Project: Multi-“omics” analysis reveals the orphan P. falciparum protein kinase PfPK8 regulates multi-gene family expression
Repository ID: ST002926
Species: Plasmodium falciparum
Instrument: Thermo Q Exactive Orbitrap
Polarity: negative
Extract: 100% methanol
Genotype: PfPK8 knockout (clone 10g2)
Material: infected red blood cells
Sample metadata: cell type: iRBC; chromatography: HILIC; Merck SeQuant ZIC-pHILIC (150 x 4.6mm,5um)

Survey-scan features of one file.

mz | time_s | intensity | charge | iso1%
332.146 | 671 | 1.5e6 | 1 | 17
513.329 | 677 | 7.6e5 | - | -
739.498 | 677 | 6.5e5 | - | -
740.496 | 677 | 5.8e5 | - | -
130.087 | 678 | 6.6e6 | 1 | 7
451.329 | 678 | 1.6e6 | 1 | 29
677.497 | 678 | 7.7e5 | 1 | 42
185.093 | 683 | 3.3e6 | 1 | 8
215.104 | 686 | 2.5e6 | 1 | 10
148.044 | 692 | 1.2e6 | 1 | 8
203.083 | 695 | 3.0e6 | 1 | 11
175.072 | 696 | 6.3e5 | 1 | 7
109.004 | 706 | 6.0e5 | - | -
205.083 | 711 | 5.9e5 | - | -
211.084 | 714 | 9.7e5 | 1 | 9
225.099 | 714 | 8.8e5 | 1 | 10
165.019 | 718 | 1.4e6 | 1 | 10
166.054 | 718 | 1.2e6 | - | -
135.030 | 719 | 1.2e6 | 1 | 5
197.808 | 722 | 9.1e5 | - | -
195.811 | 722 | 7.3e5 | - | -
98.967 | 723 | 5.8e5 | - | -
96.970 | 728 | 3.1e6 | - | -
197.808 | 731 | 7.3e6 | - | -
195.811 | 731 | 5.7e6 | - | -
199.805 | 731 | 3.7e6 | - | -
237.092 | 731 | 1.0e6 | 1 | 8
305.045 | 734 | 8.6e5 | 1 | 13
96.970 | 737 | 9.5e6 | - | -
197.808 | 737 | 8.5e6 | - | -
195.811 | 737 | 6.5e6 | - | -
199.805 | 737 | 4.1e6 | - | -
160.842 | 737 | 7.6e5 | - | -
150.042 | 737 | 6.1e5 | 1 | 7
246.058 | 739 | 1.1e6 | 1 | 9
371.219 | 739 | 8.3e5 | - | -
96.970 | 741 | 1.2e7 | - | -
98.967 | 741 | 4.7e6 | - | -
128.072 | 741 | 5.4e5 | 1 | 6
179.056 | 743 | 2.3e6 | 1 | 7
